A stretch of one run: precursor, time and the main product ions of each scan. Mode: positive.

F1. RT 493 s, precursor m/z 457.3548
m/z: 121.104, 127.039, 149.066, 150.065, 153.018, 171.030, 199.026, 215.180, 217.037, 287.238, 341.286, 421.346, 455.332, 457.354
Height: 15, 42, 28, 21, 29, 22, 113, 14, 31, 14, 13, 16, 31, 999

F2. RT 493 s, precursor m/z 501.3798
m/z: 227.136, 463.319, 481.337, 498.281, 498.371, 499.288, 499.358, 501.380
Height: 27, 83, 134, 36, 27, 32, 61, 999

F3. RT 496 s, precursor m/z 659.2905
m/z: 136.066, 149.066, 317.174, 337.111, 583.258, 601.313, 656.458, 657.459, 659.295
Height: 38, 22, 22, 25, 30, 25, 29, 241, 999

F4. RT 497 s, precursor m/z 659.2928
m/z: 136.062, 215.139, 657.456, 659.290
Height: 46, 37, 352, 999

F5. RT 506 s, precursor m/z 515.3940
m/z: 371.247, 395.338, 453.340, 475.321, 477.336, 495.349, 512.313, 513.339, 515.394
Height: 24, 23, 29, 41, 64, 39, 25, 59, 999

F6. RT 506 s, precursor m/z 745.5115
m/z: 184.072, 337.112, 365.135, 742.552, 743.424, 743.513, 745.514
Height: 32, 32, 72, 36, 31, 75, 999

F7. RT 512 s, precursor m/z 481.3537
m/z: 145.103, 479.351, 481.352
Height: 39, 64, 999

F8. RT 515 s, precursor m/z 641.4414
m/z: 305.161, 325.202, 326.206, 337.109, 638.445, 639.396, 639.456, 639.928, 641.439
Height: 26, 142, 23, 65, 25, 24, 34, 22, 999

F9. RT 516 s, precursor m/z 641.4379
m/z: 149.065, 305.158, 325.202, 326.199, 337.108, 338.104, 638.458, 639.411, 639.453, 641.438
Height: 23, 27, 163, 30, 94, 26, 18, 25, 38, 999

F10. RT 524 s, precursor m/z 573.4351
m/z: 149.062, 261.115, 337.103, 338.109, 365.140, 411.367, 571.422, 573.436
Height: 16, 36, 62, 29, 35, 27, 45, 999

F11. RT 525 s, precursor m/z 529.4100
m/z: 135.108, 526.369, 527.365, 529.410
Height: 16, 22, 18, 999

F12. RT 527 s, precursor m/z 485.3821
m/z: 466.396, 483.350, 485.384
Height: 23, 24, 999

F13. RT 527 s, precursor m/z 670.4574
m/z: 325.198, 366.148, 389.253, 407.211, 667.410, 667.516, 668.412, 668.510, 670.458
Height: 23, 14, 17, 31, 30, 63, 32, 38, 999

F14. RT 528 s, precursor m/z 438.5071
m/z: 421.347, 438.506
Height: 37, 999

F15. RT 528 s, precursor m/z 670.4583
m/z: 325.200, 337.097, 365.142, 389.256, 407.207, 505.333, 617.317, 667.414, 667.511, 668.402, 668.519, 670.459
Height: 14, 14, 48, 16, 34, 12, 27, 24, 51, 16, 30, 999

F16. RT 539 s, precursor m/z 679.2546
m/z: 108.087, 117.091, 175.133, 233.176, 337.105, 338.112, 365.138, 366.140, 677.459
Height: 38, 41, 42, 27, 444, 111, 999, 262, 37

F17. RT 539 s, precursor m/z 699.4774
m/z: 99.082, 175.133, 233.175, 337.103, 384.317, 389.250, 401.236, 447.294, 459.319, 505.336, 696.489, 697.451, 697.494, 699.479
Height: 14, 23, 12, 19, 13, 20, 23, 16, 17, 15, 22, 16, 22, 999

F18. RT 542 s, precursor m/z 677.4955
m/z: 87.045, 108.087, 115.076, 117.091, 137.108, 157.122, 175.133, 337.106, 338.106, 365.138, 366.143, 674.463, 675.454, 675.493
Height: 26, 82, 34, 83, 24, 31, 48, 552, 90, 999, 233, 44, 40, 43

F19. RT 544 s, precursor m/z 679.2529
m/z: 115.077, 117.091, 175.133, 337.106, 338.110, 365.139, 366.140, 367.145, 677.405, 677.462
Height: 22, 23, 44, 495, 122, 999, 230, 26, 39, 34

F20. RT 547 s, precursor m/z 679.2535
m/z: 108.087, 337.106, 338.109, 364.360, 365.073, 365.137, 366.139, 367.141, 381.386, 382.389, 645.633, 646.633, 677.391, 677.460
Height: 29, 435, 97, 37, 21, 999, 164, 29, 173, 42, 154, 52, 32, 34

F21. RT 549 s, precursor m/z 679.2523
m/z: 337.105, 338.109, 365.138, 366.140, 381.386, 645.633, 646.637, 677.440
Height: 479, 91, 999, 249, 133, 108, 25, 36

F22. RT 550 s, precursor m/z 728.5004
m/z: 157.122, 175.131, 215.147, 447.295, 505.336, 621.422, 724.967, 725.398, 725.498, 725.830, 726.172, 726.497, 726.834, 728.500
Height: 17, 14, 18, 26, 19, 15, 35, 20, 173, 189, 141, 76, 25, 999

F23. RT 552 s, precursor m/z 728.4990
m/z: 117.093, 175.137, 186.125, 233.175, 337.106, 447.301, 505.331, 563.375, 725.500, 725.836, 726.166, 726.501, 726.844, 728.499
Height: 27, 23, 15, 12, 20, 20, 14, 22, 137, 172, 132, 76, 21, 999

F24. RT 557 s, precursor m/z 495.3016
m/z: 493.231, 495.301
Height: 46, 999

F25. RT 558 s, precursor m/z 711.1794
m/z: 115.076, 117.092, 137.108, 337.102, 365.135, 366.141, 653.345, 679.467, 707.413, 707.502, 708.402, 708.485, 709.416, 709.512
Height: 128, 146, 91, 160, 388, 285, 95, 93, 139, 118, 274, 179, 999, 146

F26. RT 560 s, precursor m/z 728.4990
m/z: 108.089, 175.129, 337.105, 568.498, 725.409, 725.501, 725.832, 726.163, 726.412, 726.500, 726.846, 728.498
Height: 52, 84, 111, 62, 141, 896, 999, 834, 73, 323, 81, 678

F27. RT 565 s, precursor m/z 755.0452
m/z: 117.093, 175.134, 186.125, 337.109, 389.245, 445.229, 447.293, 505.338, 563.377, 621.423, 679.460, 751.526, 752.540, 753.526
Height: 556, 598, 768, 839, 537, 424, 999, 452, 509, 810, 495, 513, 608, 829

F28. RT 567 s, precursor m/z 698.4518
m/z: 125.097, 171.101, 189.114, 227.129, 245.141, 397.223, 415.234, 416.235, 511.404, 675.441, 681.494, 682.499, 695.520, 698.452
Height: 75, 46, 83, 274, 47, 125, 145, 61, 164, 42, 77, 52, 67, 999

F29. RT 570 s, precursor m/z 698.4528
m/z: 161.131, 189.115, 227.132, 262.254, 384.330, 675.448, 675.949, 681.489, 695.526, 696.552, 698.451
Height: 55, 82, 104, 57, 102, 75, 75, 63, 68, 79, 999

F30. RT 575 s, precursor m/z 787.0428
m/z: 117.092, 157.103, 175.134, 186.125, 389.252, 447.297, 505.334, 563.384, 564.379, 621.423, 679.464, 737.506, 785.531, 787.042
Height: 21, 17, 26, 15, 38, 29, 24, 15, 14, 19, 15, 16, 101, 999

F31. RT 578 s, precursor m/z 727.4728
m/z: 87.044, 108.087, 115.075, 117.092, 157.121, 175.135, 186.125, 233.173, 505.315, 622.419, 704.474, 725.500, 725.825, 727.472
Height: 54, 206, 78, 150, 71, 154, 70, 55, 52, 56, 71, 340, 356, 999

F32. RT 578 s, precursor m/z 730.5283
m/z: 108.087, 117.093, 157.123, 175.131, 195.150, 233.173, 505.338, 704.469, 704.966, 726.837, 727.475, 727.977, 728.471, 728.982
Height: 140, 103, 119, 75, 54, 97, 57, 99, 90, 55, 926, 999, 394, 139

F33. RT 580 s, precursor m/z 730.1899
m/z: 108.088, 115.075, 117.092, 137.107, 175.134, 186.127, 233.175, 505.340, 563.369, 564.381, 704.971, 727.471, 727.972, 728.474
Height: 160, 93, 191, 110, 155, 69, 91, 70, 74, 70, 67, 922, 999, 446

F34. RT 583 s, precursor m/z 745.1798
m/z: 87.048, 175.132, 438.290, 496.835, 505.339, 745.177
Height: 35, 60, 36, 35, 39, 999

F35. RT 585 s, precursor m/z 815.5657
m/z: 157.127, 175.135, 186.126, 233.173, 337.107, 389.256, 447.285, 467.309, 496.322, 505.331, 563.382, 621.421, 679.464, 815.562
Height: 18, 21, 17, 36, 23, 19, 22, 23, 29, 33, 28, 26, 19, 999

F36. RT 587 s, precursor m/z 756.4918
m/z: 417.249, 756.495
Height: 53, 999

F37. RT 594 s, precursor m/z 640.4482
m/z: 325.200, 337.107, 411.367, 640.443
Height: 89, 107, 61, 999

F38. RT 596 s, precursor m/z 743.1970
m/z: 108.087, 203.089, 232.111, 262.252, 263.262, 380.255, 438.290, 447.298, 525.844, 544.520, 554.385
Height: 328, 228, 428, 999, 300, 308, 228, 285, 251, 280, 234

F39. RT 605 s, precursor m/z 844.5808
m/z: 337.100, 505.337, 844.583
Height: 51, 39, 999

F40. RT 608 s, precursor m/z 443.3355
m/z: 441.311, 443.335
Height: 69, 999

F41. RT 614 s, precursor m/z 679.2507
m/z: 337.104, 338.110, 365.136, 366.142, 367.148, 677.417
Height: 581, 150, 999, 289, 76, 77

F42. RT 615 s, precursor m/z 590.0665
m/z: 174.073, 203.094, 447.293, 588.406, 590.064
Height: 59, 100, 65, 62, 999

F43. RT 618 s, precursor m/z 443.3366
m/z: 440.506, 441.325, 443.335
Height: 53, 91, 999

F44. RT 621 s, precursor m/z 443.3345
m/z: 211.998, 333.111, 389.170, 441.319, 443.334
Height: 51, 52, 58, 139, 999

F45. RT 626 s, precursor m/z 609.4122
m/z: 155.076, 174.073, 203.091, 204.090, 232.114, 249.061, 261.137, 380.240, 389.251, 438.290, 447.291, 609.412
Height: 21, 54, 39, 21, 24, 38, 38, 22, 26, 32, 21, 999

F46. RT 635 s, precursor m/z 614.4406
m/z: 87.045, 108.088, 115.075, 117.091, 137.107, 157.122, 175.133, 186.125, 233.173, 389.253, 447.290, 503.324, 505.333, 563.376
Height: 435, 775, 531, 999, 397, 621, 855, 439, 512, 538, 858, 381, 833, 461

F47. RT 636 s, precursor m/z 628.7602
m/z: 115.077, 174.074, 232.109, 249.059, 380.247, 409.267, 438.285, 447.286, 505.329, 513.266, 625.300, 628.760
Height: 45, 99, 45, 49, 40, 54, 40, 51, 55, 48, 42, 999

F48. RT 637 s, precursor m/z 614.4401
m/z: 87.045, 99.081, 108.086, 117.091, 137.105, 157.119, 166.125, 175.133, 195.151, 331.212, 389.250, 447.292, 448.295, 505.339
Height: 285, 235, 999, 444, 327, 279, 259, 329, 271, 283, 559, 504, 297, 362

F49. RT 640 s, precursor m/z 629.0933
m/z: 175.074, 232.117, 261.148, 286.887, 380.242, 389.260, 409.274, 409.770, 447.295, 467.313, 496.322, 563.367, 621.418, 629.094
Height: 21, 27, 22, 26, 20, 28, 25, 19, 18, 19, 25, 24, 37, 999

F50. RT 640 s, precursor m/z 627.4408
m/z: 155.080, 175.068, 232.113, 380.248, 447.292, 467.307, 496.332, 505.333, 542.008, 563.382, 623.030, 624.034, 625.032, 625.383
Height: 85, 81, 176, 147, 107, 119, 83, 70, 90, 74, 72, 999, 111, 77

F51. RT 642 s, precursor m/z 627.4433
m/z: 155.081, 174.073, 203.093, 389.254, 409.268, 438.290, 447.297, 467.304, 542.009, 621.415, 624.035, 624.373, 625.036, 625.366
Height: 66, 84, 139, 106, 75, 64, 97, 60, 144, 100, 999, 102, 250, 64

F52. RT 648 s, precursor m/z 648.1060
m/z: 204.095, 337.105, 338.111, 409.775, 447.293, 525.848, 563.370, 648.105
Height: 43, 682, 42, 42, 63, 43, 51, 999

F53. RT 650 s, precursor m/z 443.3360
m/z: 399.235, 441.325, 443.337
Height: 58, 55, 999

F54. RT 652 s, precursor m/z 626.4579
m/z: 117.092, 394.970, 456.995, 478.991, 540.007, 541.009, 542.009, 559.024, 560.019, 622.028, 623.032, 623.373, 624.031, 624.380
Height: 36, 22, 24, 45, 41, 103, 25, 28, 22, 34, 999, 48, 240, 27

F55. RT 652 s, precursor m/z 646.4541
m/z: 157.105, 186.124, 203.089, 232.113, 337.103, 351.225, 380.245, 389.252, 400.277, 409.272, 447.295, 505.333, 525.367, 621.423
Height: 267, 267, 328, 644, 999, 501, 336, 592, 250, 735, 644, 473, 272, 460

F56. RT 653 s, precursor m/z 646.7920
m/z: 157.101, 174.070, 203.092, 331.210, 337.106, 380.249, 389.255, 438.289, 447.294, 466.305, 467.307, 505.331, 525.357, 563.376
Height: 165, 169, 226, 174, 999, 300, 209, 292, 370, 175, 214, 255, 261, 263

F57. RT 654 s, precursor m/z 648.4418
m/z: 117.093, 174.074, 337.106, 338.109, 389.254, 409.265, 438.288, 447.293, 467.300, 467.812, 505.333, 563.378, 621.411, 648.442
Height: 37, 27, 256, 35, 41, 40, 33, 35, 27, 37, 36, 34, 42, 999

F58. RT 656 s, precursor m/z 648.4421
m/z: 99.081, 117.092, 249.067, 337.105, 380.247, 389.252, 409.265, 447.290, 467.307, 505.336, 563.372, 621.416, 622.421, 648.441
Height: 21, 27, 23, 228, 38, 30, 26, 62, 31, 26, 21, 25, 23, 999

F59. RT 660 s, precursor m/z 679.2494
m/z: 288.880, 290.873, 337.106, 338.108, 365.138, 366.138, 677.371, 677.406
Height: 42, 46, 465, 72, 999, 224, 55, 80

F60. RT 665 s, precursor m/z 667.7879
m/z: 175.135, 351.229, 365.142, 380.243, 389.251, 409.268, 447.292, 467.309, 467.810, 496.333, 505.336, 563.379, 621.417, 667.789
Height: 33, 40, 35, 31, 51, 35, 32, 42, 41, 41, 62, 45, 33, 999

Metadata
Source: Homo sapiens
Instrument: maXis
Preparation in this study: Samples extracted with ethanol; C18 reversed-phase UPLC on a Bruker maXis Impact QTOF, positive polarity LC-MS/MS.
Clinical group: healthy late preterm infant
Method: C18 RP-UPLC maXis Impact positive mode
Material: skin swab
Tags: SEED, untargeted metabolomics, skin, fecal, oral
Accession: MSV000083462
